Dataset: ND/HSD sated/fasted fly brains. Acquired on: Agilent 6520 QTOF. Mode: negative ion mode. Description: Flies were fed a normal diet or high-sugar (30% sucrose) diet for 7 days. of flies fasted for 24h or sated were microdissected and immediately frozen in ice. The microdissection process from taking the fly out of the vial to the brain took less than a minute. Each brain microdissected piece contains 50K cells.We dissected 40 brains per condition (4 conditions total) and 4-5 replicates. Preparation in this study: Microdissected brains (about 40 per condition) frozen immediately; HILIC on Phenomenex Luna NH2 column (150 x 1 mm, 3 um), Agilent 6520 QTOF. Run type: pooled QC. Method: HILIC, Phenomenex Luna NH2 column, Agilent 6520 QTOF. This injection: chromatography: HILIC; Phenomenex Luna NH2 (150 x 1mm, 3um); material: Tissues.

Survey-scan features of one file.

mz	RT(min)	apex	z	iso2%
233.925	26.98	5.3e3	-	-
519.849	27.00	3.2e3	-	-
579.816	27.01	3.2e3	-	-
352.858	27.05	7.1e3	-	-
412.825	27.05	5.8e3	-	-
517.852	27.05	3.6e3	-	-
430.835	27.05	3.3e3	-	-
414.874	27.06	8.7e3	-	-
473.845	27.06	5.9e3	-	-
259.921	27.06	2.9e3	-	-
214.914	27.06	2.6e3	-	-
336.899	27.08	4.8e4	1	18
232.925	27.08	3.2e4	-	-
258.921	27.08	1.4e4	-	-
335.902	27.08	1.2e4	-	-
225.011	27.08	8.4e3	2	-
370.869	27.08	7.8e3	-	-
155.948	27.08	7.1e3	-	-
293.891	27.08	6.5e3	-	-
294.889	27.08	6.1e3	-	-
257.925	27.08	3.4e3	-	-
292.892	27.10	3.0e4	-	-
474.842	27.10	2.3e4	-	-
440.872	27.10	6.9e3	1	-
577.819	27.10	3.3e3	-	-
536.807	27.10	3.0e3	-	-
439.876	27.15	3.3e3	-	-
310.902	27.16	1.3e4	1	-
274.881	27.16	6.7e3	-	-
318.888	27.16	3.2e3	-	-
395.869	27.20	7.6e3	-	-
518.849	27.20	7.5e3	-	-
500.839	27.20	4.1e3	-	-
398.863	27.25	7.1e3	-	-
294.890	27.30	4.4e3	1	-
380.906	27.36	2.6e3	-	-
695.464	27.40	3.1e3	1	-
397.865	27.43	9.4e3	-	-
208.935	27.43	7.5e3	-	-
210.924	27.43	5.0e3	-	-
853.434	27.43	3.3e3	1	-
194.937	27.43	2.6e3	-	-
475.842	27.46	8.6e3	-	-
286.912	27.46	6.4e3	-	-
697.480	27.46	3.8e3	1	-
270.881	27.46	2.7e3	-	-
457.832	27.50	3.3e3	-	-
396.865	27.51	3.1e4	-	-
248.972	27.51	1.5e4	-	-
255.233	27.51	6.0e3	1	-
415.874	27.55	2.6e3	-	-
283.265	27.58	2.9e3	-	-
456.832	27.63	8.2e3	-	-
288.910	27.71	3.4e3	-	-
225.009	27.76	2.6e3	1	-
288.910	28.38	2.6e3	-	-
210.925	28.73	4.0e3	-	-
156.945	28.90	2.8e3	-	-
176.045	28.90	2.7e3	-	-
210.925	30.10	2.9e3	-	-
210.925	33.28	2.5e3	-	-
955.973	34.11	2.1e5	1	33
805.986	34.11	7.7e4	1	3
1040.040	34.11	7.3e4	1	6
966.001	34.11	6.7e4	1	16
999.922	34.11	6.6e4	1	98
982.993	34.11	5.4e4	1	3
119.036	34.11	3.7e4	1	-
1176.236	34.11	1.5e4	-	-
705.992	34.11	1.1e4	1	-
1015.984	34.11	6.1e3	1	-
255.234	34.11	5.3e3	1	-
691.975	34.11	4.4e3	-	-
855.982	34.11	4.3e3	-	-
1031.982	34.11	3.9e3	-	-
283.264	34.11	3.6e3	1	-
980.018	34.13	3.2e5	1	-
880.021	34.13	3.3e3	1	-
258.921	35.23	3.6e3	-	-
210.926	36.36	2.5e3	-	-
